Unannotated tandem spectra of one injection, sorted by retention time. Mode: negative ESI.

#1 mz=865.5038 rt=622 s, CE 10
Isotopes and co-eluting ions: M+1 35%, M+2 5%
93.0729 ... 0.214
436.0814 ... 0.125
699.2168 ... 0.188
757.8241 ... 0.286
856.3483 ... 0.134
862.9641 ... 1.000
865.5025 ... 0.634

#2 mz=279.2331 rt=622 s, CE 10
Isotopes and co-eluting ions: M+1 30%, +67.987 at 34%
112.0613 ... 0.400
279.2339 ... 1.000

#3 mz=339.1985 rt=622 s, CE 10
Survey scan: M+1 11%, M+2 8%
183.0146 ... 0.851
205.8616 ... 0.337
250.0302 ... 0.719
339.1986 ... 1.000

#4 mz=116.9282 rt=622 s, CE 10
61.5738 ... 0.219
99.9248 ... 0.841
116.9283 ... 1.000

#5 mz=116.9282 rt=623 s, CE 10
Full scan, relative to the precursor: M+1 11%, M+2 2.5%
54.0460 ... 0.416
55.8926 ... 0.593
57.9536 ... 0.194
74.0002 ... 0.250
75.9971 ... 0.796
92.9707 ... 0.306
94.1034 ... 0.176
95.0915 ... 0.546
98.0289 ... 0.546
99.9251 ... 0.602
99.9582 ... 0.130
100.0347 ... 0.156
116.9264 ... 1.000

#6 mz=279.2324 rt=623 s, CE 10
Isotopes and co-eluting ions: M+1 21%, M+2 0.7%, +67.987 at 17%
52.7271 ... 0.123
88.7071 ... 0.129
279.2316 ... 1.000

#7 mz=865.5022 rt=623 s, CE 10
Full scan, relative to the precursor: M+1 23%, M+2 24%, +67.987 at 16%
283.2442 ... 0.692
327.2231 ... 0.442
481.2310 ... 0.827
642.8902 ... 0.538
647.6245 ... 0.558
656.6998 ... 0.288
705.8324 ... 0.731
734.8322 ... 0.558
850.6082 ... 1.000

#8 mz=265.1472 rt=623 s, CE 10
76.7648 ... 0.181
131.8663 ... 0.156
220.8584 ... 0.254
265.1505 ... 1.000

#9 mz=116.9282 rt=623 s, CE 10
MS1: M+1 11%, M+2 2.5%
79.9422 ... 0.795
99.9238 ... 0.511
100.9221 ... 0.477
116.9299 ... 1.000

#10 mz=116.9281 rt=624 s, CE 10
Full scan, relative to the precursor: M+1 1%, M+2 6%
61.9814 ... 0.262
64.8824 ... 0.172
66.9136 ... 0.246
83.1108 ... 0.254
85.9281 ... 0.664
95.9750 ... 0.631
96.0821 ... 0.303
99.9261 ... 0.558
102.0690 ... 0.213
116.9301 ... 1.000

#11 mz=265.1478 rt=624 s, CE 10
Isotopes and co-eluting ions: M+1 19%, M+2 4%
160.0893 ... 0.163
183.0583 ... 0.340
265.1501 ... 1.000

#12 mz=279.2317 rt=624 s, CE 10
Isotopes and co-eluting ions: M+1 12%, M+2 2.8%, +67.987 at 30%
193.9644 ... 0.950
279.2298 ... 1.000

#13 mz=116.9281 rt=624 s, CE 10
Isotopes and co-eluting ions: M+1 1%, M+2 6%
100.2228 ... 0.197
116.9289 ... 1.000

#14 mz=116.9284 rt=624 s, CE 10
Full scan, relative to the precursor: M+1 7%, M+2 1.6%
55.0178 ... 0.326
61.9079 ... 0.364
67.0462 ... 0.144
73.0947 ... 0.461
74.0350 ... 0.154
84.9155 ... 0.182
95.9557 ... 0.173
98.0462 ... 0.278
112.1026 ... 0.163
113.0621 ... 0.287
116.9293 ... 1.000

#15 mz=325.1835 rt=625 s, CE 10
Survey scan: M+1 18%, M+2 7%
282.0965 ... 0.135
325.1871 ... 1.000

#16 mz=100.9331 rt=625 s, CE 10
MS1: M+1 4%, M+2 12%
66.4841 ... 0.404
100.9341 ... 1.000

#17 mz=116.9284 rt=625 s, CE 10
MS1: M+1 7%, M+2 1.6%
99.9252 ... 0.237
116.9273 ... 1.000

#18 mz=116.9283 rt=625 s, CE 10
52.0440 ... 0.077
52.9472 ... 0.068
55.0374 ... 0.089
61.0677 ... 0.106
72.9901 ... 0.323
75.9447 ... 0.119
77.9614 ... 0.126
81.0797 ... 0.404
91.1123 ... 0.179
98.1353 ... 0.515
99.9246 ... 0.200
114.0694 ... 0.268
116.9294 ... 1.000

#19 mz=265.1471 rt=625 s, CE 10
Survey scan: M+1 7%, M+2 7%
96.9604 ... 0.248
205.1338 ... 0.248
265.1438 ... 1.000
265.1499 ... 0.586

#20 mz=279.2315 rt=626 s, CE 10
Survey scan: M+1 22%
83.0478 ... 1.000
214.9128 ... 0.895
259.0060 ... 0.333
266.2187 ... 0.404
268.0597 ... 0.964

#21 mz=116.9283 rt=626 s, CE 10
65.4747 ... 0.181
99.9267 ... 0.118
102.0643 ... 0.104
116.9280 ... 1.000

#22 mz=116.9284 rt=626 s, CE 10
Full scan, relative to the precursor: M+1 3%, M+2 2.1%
56.9387 ... 0.159
57.0628 ... 0.261
61.0612 ... 0.716
76.8766 ... 0.545
79.0914 ... 1.000
100.9431 ... 0.239
104.9005 ... 0.398
107.9607 ... 0.727
110.0926 ... 0.227
116.9294 ... 0.875

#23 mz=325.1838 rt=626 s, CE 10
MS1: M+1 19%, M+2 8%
119.0503 ... 0.479
145.9425 ... 0.225
183.0133 ... 1.000
209.1454 ... 0.380
268.1165 ... 0.254
297.1014 ... 0.451
303.2217 ... 0.211
306.3371 ... 0.268
310.1553 ... 0.310

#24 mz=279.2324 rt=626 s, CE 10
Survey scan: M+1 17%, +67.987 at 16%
114.3994 ... 0.526
196.8869 ... 0.492
279.2345 ... 1.000

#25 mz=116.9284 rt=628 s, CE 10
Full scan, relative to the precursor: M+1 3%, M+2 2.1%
61.1488 ... 0.218
90.0092 ... 0.204
99.9259 ... 0.873
116.9283 ... 1.000

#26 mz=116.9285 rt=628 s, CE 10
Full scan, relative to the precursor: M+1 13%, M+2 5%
56.0009 ... 1.000
60.0356 ... 0.752
75.0164 ... 0.881
84.9140 ... 0.149
94.0899 ... 0.644
97.0684 ... 0.375
99.9256 ... 0.337
100.9268 ... 0.238
107.1357 ... 0.544
110.9507 ... 0.248
116.9254 ... 0.524

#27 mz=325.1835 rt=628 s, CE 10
183.0109 ... 1.000
183.7930 ... 0.108
218.7977 ... 0.178
265.7456 ... 0.204

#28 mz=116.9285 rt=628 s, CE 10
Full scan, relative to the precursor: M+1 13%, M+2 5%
99.9233 ... 0.198
116.9278 ... 1.000

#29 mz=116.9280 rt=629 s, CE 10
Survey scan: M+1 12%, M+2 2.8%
62.9730 ... 0.292
73.0882 ... 0.917
78.1000 ... 0.312
80.0631 ... 1.000
85.8642 ... 0.396
87.0032 ... 0.750
103.9133 ... 0.312
110.0493 ... 0.538

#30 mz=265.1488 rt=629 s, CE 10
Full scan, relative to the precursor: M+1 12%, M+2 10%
175.8623 ... 0.124
265.1500 ... 1.000

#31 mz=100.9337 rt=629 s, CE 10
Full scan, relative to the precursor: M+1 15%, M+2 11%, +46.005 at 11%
62.4820 ... 1.000

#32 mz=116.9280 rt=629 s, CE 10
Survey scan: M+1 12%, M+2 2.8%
99.9241 ... 1.000
115.2817 ... 0.263

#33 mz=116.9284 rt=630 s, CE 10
51.0714 ... 0.393
74.0028 ... 0.339
74.0616 ... 0.286
74.8825 ... 0.411
77.9598 ... 0.260
78.0331 ... 0.551
89.9356 ... 0.607
92.1202 ... 0.536
93.1104 ... 0.268
95.0821 ... 0.518
99.9232 ... 0.893
115.0351 ... 0.334
116.9295 ... 1.000

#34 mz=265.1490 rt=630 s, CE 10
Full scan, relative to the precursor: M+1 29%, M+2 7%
200.0649 ... 0.536
239.0753 ... 1.000

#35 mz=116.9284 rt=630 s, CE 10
80.2657 ... 0.626
99.9258 ... 0.522
116.9284 ... 1.000

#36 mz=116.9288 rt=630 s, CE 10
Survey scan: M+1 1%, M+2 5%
52.0252 ... 0.245
57.9504 ... 0.130
68.0623 ... 0.154
72.0724 ... 0.175
73.1062 ... 0.236
83.9694 ... 0.147
87.9464 ... 0.105
92.8750 ... 0.231
95.0820 ... 0.189
97.0706 ... 0.161
99.9233 ... 0.273
100.8711 ... 0.105
102.1272 ... 0.342
105.9818 ... 0.105
116.9295 ... 1.000

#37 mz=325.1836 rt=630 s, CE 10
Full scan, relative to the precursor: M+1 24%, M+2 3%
116.9254 ... 0.317
136.0113 ... 0.293
146.9626 ... 0.342
176.8580 ... 0.219
183.0170 ... 1.000
192.9299 ... 0.524
214.9762 ... 0.402
223.1329 ... 0.281
257.0798 ... 0.354
279.1967 ... 0.537
325.1791 ... 0.502
325.1864 ... 0.285

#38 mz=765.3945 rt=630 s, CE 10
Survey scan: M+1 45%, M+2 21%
157.0589 ... 0.326
455.1984 ... 0.820
472.0216 ... 0.191
572.9839 ... 0.169
593.0096 ... 0.303
624.8198 ... 1.000
629.5244 ... 0.405
718.5632 ... 0.449
718.5760 ... 0.746
719.5733 ... 0.197
719.5894 ... 0.516
721.7229 ... 0.202
765.3988 ... 0.526

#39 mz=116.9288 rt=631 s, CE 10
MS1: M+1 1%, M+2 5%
94.8585 ... 0.428
99.9255 ... 0.543
100.9254 ... 1.000
116.9298 ... 0.657

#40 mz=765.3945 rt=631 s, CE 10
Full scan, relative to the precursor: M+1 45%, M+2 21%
185.1557 ... 0.055
279.2407 ... 0.055
401.1731 ... 0.070
534.2612 ... 0.029
601.7192 ... 0.039
629.5265 ... 0.098
638.7827 ... 0.028
678.3971 ... 0.048
718.5707 ... 0.028
719.5906 ... 0.035
765.3903 ... 1.000

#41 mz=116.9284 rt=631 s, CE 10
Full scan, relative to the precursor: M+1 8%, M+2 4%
52.0331 ... 0.145
55.0212 ... 0.149
60.9296 ... 0.062
65.8847 ... 0.069
67.9132 ... 0.075
74.0795 ... 0.094
74.9993 ... 0.071
79.9585 ... 0.098
82.0339 ... 0.116
93.9478 ... 0.066
95.9029 ... 0.295
99.9266 ... 1.000
106.0073 ... 0.137
106.9774 ... 0.062
112.0518 ... 0.212
113.0170 ... 0.075
113.1204 ... 0.075
116.9293 ... 0.535

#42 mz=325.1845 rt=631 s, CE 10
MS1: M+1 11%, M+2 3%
183.0085 ... 0.248
183.0158 ... 0.523
292.0790 ... 0.235
292.9624 ... 0.440
325.1860 ... 1.000

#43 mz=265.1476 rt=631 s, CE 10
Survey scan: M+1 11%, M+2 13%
202.9628 ... 0.406
265.1455 ... 1.000

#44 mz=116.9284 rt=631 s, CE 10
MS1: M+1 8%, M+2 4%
91.6540 ... 0.113
100.9276 ... 0.106
116.9284 ... 1.000

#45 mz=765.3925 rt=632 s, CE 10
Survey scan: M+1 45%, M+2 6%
95.9804 ... 0.165
216.9490 ... 0.100
229.0238 ... 0.122
231.9742 ... 0.176
379.0552 ... 0.118
399.7260 ... 0.100
428.4673 ... 0.122
507.7642 ... 0.113
508.3111 ... 0.139
509.2207 ... 0.100
558.4444 ... 0.109
581.2382 ... 0.135
610.2113 ... 0.105
624.1006 ... 0.161
723.3206 ... 0.094
725.1557 ... 0.109
757.8309 ... 0.144
765.3890 ... 1.000

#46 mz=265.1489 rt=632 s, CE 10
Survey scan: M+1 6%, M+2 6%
169.0288 ... 0.250
172.0471 ... 0.529
211.9090 ... 1.000
265.1500 ... 0.714

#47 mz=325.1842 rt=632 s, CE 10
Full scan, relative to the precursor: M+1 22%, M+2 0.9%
116.0359 ... 0.156
145.9361 ... 0.224
197.0244 ... 0.210
263.1798 ... 0.105
280.8540 ... 0.631
325.1849 ... 1.000

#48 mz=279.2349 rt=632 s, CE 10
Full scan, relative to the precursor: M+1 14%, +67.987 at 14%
166.0356 ... 1.000

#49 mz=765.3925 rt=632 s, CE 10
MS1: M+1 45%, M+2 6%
72.0619 ... 0.049
242.9097 ... 0.041
323.1024 ... 0.051
428.0890 ... 0.022
509.2390 ... 0.037
551.2275 ... 0.051
593.3196 ... 0.050
612.0029 ... 0.068
635.3179 ... 0.025
635.3325 ... 0.051
636.3329 ... 0.026
637.3315 ... 0.044
672.7154 ... 0.030
677.3732 ... 0.101
704.9482 ... 0.050
720.2548 ... 0.054
747.9290 ... 0.045
765.3930 ... 1.000

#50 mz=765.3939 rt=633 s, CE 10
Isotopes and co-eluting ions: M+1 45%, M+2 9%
135.9815 ... 0.033
217.0025 ... 0.048
296.8354 ... 0.034
311.9803 ... 0.041
314.8565 ... 0.036
347.7306 ... 0.033
356.3732 ... 0.047
444.0884 ... 0.032
546.9211 ... 0.031
594.9791 ... 0.049
603.1768 ... 0.044
625.9528 ... 0.044
635.3229 ... 0.087
635.3359 ... 0.048
719.3822 ... 0.037
719.5780 ... 0.056
756.0818 ... 0.041
765.3931 ... 1.000

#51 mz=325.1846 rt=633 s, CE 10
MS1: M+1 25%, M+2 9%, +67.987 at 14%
63.8914 ... 0.159
119.0485 ... 0.216
145.1411 ... 0.277
146.9287 ... 0.284
167.8651 ... 0.230
183.0143 ... 0.182
184.0164 ... 0.162
240.0280 ... 0.419
260.9177 ... 0.378
268.1240 ... 0.128
325.1826 ... 1.000

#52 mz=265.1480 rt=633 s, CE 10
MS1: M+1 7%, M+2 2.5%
99.9256 ... 0.516
165.0188 ... 0.791
220.8460 ... 0.656
265.1518 ... 1.000

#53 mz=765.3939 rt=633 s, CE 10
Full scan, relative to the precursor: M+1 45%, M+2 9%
186.1595 ... 0.022
274.8589 ... 0.017
323.1021 ... 0.021
425.1660 ... 0.018
427.1716 ... 0.022
467.1701 ... 0.028
575.8967 ... 0.017
579.2076 ... 0.012
593.3192 ... 0.084
606.9899 ... 0.013
629.0579 ... 0.025
636.3314 ... 0.031
638.7233 ... 0.022
678.3843 ... 0.024
696.5404 ... 0.012
719.3975 ... 0.052
720.5927 ... 0.016
765.3979 ... 1.000

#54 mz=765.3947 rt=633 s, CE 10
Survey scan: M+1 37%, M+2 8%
113.0269 ... 0.021
185.1573 ... 0.026
188.9677 ... 0.019
357.3329 ... 0.018
394.6866 ... 0.017
465.7966 ... 0.017
492.3631 ... 0.017
506.9793 ... 0.022
528.2193 ... 0.020
581.9479 ... 0.017
608.5956 ... 0.018
635.3284 ... 0.041
636.3329 ... 0.028
677.3798 ... 0.021
718.5832 ... 0.025
725.0250 ... 0.021
754.2697 ... 0.029
765.3954 ... 1.000

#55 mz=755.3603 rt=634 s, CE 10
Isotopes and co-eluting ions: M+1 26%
138.8896 ... 0.169
143.9386 ... 0.113
326.8369 ... 0.153
504.1517 ... 0.282
524.0507 ... 0.194
571.0234 ... 0.153
701.4447 ... 0.202
755.3705 ... 1.000

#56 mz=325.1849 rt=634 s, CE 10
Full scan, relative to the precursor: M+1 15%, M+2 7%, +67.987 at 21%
146.9388 ... 0.286
160.9905 ... 0.214
169.8769 ... 0.793
185.0129 ... 0.270
197.0254 ... 0.254
212.0878 ... 0.151
272.1196 ... 0.421
283.3359 ... 0.357
325.1858 ... 1.000

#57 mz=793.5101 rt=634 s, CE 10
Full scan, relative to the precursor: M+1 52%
251.1973 ... 0.271
251.2047 ... 0.470
277.2165 ... 1.000
399.2322 ... 0.336
695.1086 ... 0.144
747.4985 ... 0.264
747.5160 ... 0.231
793.5134 ... 0.317

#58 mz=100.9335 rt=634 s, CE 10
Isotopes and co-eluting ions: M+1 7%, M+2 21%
57.7891 ... 1.000

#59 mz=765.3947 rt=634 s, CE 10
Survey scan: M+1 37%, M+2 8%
161.0495 ... 0.045
407.1639 ... 0.036
425.1665 ... 0.040
514.3827 ... 0.023
566.6332 ... 0.018
569.3697 ... 0.023
593.3130 ... 0.057
614.0250 ... 0.031
628.6432 ... 0.017
632.6703 ... 0.019
635.3355 ... 0.016
677.3801 ... 0.022
678.3782 ... 0.017
719.5759 ... 0.031
727.7096 ... 0.039
730.5855 ... 0.043
749.8403 ... 0.025
765.3930 ... 1.000

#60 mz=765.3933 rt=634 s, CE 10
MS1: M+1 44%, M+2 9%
55.0748 ... 0.039
97.9990 ... 0.037
154.2008 ... 0.050
178.1306 ... 0.054
202.0257 ... 0.037
249.0232 ... 0.042
273.3253 ... 0.051
334.2447 ... 0.043
339.7756 ... 0.072
362.2528 ... 0.040
447.6833 ... 0.046
487.5815 ... 0.050
535.4620 ... 0.038
597.2216 ... 0.038
627.5184 ... 0.058
684.4200 ... 0.042
738.9049 ... 0.060
765.3910 ... 1.000

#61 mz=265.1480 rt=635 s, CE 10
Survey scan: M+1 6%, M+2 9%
96.9607 ... 0.343
240.0264 ... 0.483
265.1476 ... 1.000

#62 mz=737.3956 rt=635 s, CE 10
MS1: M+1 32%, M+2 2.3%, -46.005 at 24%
200.1572 ... 0.173
328.2151 ... 0.326
338.7603 ... 0.186
407.2337 ... 0.133
425.1656 ... 0.965
509.2205 ... 0.632
509.2611 ... 0.153
510.2459 ... 0.120
511.2191 ... 0.146
537.8115 ... 0.133
550.1119 ... 0.126
607.3266 ... 0.539
608.3443 ... 0.326
655.2805 ... 0.166
691.3846 ... 0.692
691.4125 ... 0.224
692.3901 ... 0.625
737.3904 ... 1.000

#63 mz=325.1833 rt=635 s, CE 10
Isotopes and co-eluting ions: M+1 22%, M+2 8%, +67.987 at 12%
183.0113 ... 0.200
299.2613 ... 0.227
309.2040 ... 0.391
325.1865 ... 1.000

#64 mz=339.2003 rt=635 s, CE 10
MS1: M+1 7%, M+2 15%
145.0488 ... 0.507
147.0191 ... 0.569
183.0108 ... 0.373
203.9419 ... 1.000
339.2030 ... 0.942

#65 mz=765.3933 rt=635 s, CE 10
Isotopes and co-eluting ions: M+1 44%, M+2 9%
185.1586 ... 0.076
425.1667 ... 0.122
425.1807 ... 0.023
425.3429 ... 0.024
509.2343 ... 0.052
551.1331 ... 0.052
551.2350 ... 0.053
575.5611 ... 0.029
612.8366 ... 0.034
629.5167 ... 0.070
633.7437 ... 0.024
643.0375 ... 0.084
677.4066 ... 0.048
683.3683 ... 0.035
719.3845 ... 0.035
719.7292 ... 0.057
720.3887 ... 0.024
765.3983 ... 1.000

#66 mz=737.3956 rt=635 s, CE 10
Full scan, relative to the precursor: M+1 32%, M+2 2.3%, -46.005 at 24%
81.0357 ... 0.167
101.0620 ... 0.238
123.0079 ... 0.369
143.0392 ... 0.232
155.0718 ... 0.190
200.1788 ... 0.244
332.3010 ... 0.208
341.1074 ... 0.327
350.7998 ... 0.173
371.9063 ... 0.333
509.2324 ... 1.000
523.2760 ... 0.185
589.3525 ... 0.423
691.3893 ... 0.662
691.4009 ... 0.522
692.4116 ... 0.173
693.3912 ... 0.393
737.3927 ... 0.821

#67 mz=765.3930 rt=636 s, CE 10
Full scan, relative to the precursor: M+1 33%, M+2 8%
170.0572 ... 0.093
183.8774 ... 0.111
425.1682 ... 0.096
429.7119 ... 0.096
444.2245 ... 0.125
496.3598 ... 0.096
514.8826 ... 0.093
543.7999 ... 0.140
563.1782 ... 0.091
574.0770 ... 0.093
592.1807 ... 0.136
592.4600 ... 0.109
677.2418 ... 0.153
703.2810 ... 0.247
747.8423 ... 0.109
754.9910 ... 0.156
755.4267 ... 0.093
765.3927 ... 1.000

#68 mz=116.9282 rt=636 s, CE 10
102.0989 ... 1.000
116.9281 ... 0.742

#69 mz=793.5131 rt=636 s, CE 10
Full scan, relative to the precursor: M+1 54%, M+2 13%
251.2022 ... 0.117
277.2187 ... 0.221
278.2284 ... 0.050
302.2546 ... 0.057
303.0704 ... 0.050
305.2558 ... 0.177
533.6854 ... 0.060
622.1629 ... 0.053
652.9375 ... 0.267
673.3307 ... 0.097
747.3059 ... 0.234
747.3478 ... 0.080
747.6898 ... 0.077
748.5040 ... 0.320
749.3001 ... 0.053
750.5229 ... 0.140
776.4531 ... 0.053
793.5137 ... 1.000

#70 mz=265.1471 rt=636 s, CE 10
84.7791 ... 0.163
225.2896 ... 0.337
265.1500 ... 1.000

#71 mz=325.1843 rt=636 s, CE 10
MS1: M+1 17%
119.0512 ... 0.247
170.0391 ... 0.376
183.0084 ... 1.000
183.0172 ... 0.415
184.0123 ... 0.392
184.0197 ... 0.211
189.9294 ... 0.403
220.8785 ... 0.428
325.1819 ... 0.557

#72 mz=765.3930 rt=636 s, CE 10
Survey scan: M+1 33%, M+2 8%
185.1572 ... 0.035
197.1163 ... 0.071
267.2188 ... 0.048
303.2332 ... 0.068
317.1288 ... 0.063
407.1551 ... 0.091
408.1615 ... 0.091
497.3027 ... 0.096
504.6157 ... 0.038
571.5764 ... 0.058
677.3671 ... 0.098
718.6107 ... 0.045
752.1979 ... 0.131
757.7592 ... 0.058
765.3845 ... 1.000
765.4012 ... 0.610

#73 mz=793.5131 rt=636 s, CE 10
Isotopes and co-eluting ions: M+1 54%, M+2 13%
217.0172 ... 0.838
225.9532 ... 0.498
251.2052 ... 0.170
252.2046 ... 0.226
277.2128 ... 0.260
277.2205 ... 0.238
298.0119 ... 0.532
330.0311 ... 0.204
500.4196 ... 0.566
636.9120 ... 0.272
747.3133 ... 0.238
750.3173 ... 0.170
793.5119 ... 1.000

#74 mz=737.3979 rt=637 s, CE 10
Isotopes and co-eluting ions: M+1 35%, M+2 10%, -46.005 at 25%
101.0621 ... 0.133
199.1687 ... 0.257
199.1748 ... 0.101
323.0984 ... 0.159
323.1098 ... 0.081
341.1049 ... 0.094
425.1667 ... 0.397
426.1719 ... 0.101
426.1806 ... 0.067
509.2232 ... 0.222
510.2291 ... 0.083
523.2852 ... 0.073
607.3353 ... 0.649
608.3418 ... 0.375
691.3942 ... 1.000
692.3947 ... 0.374
693.4043 ... 0.124
737.3972 ... 0.808

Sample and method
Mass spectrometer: Waters SYNAPT G2-S
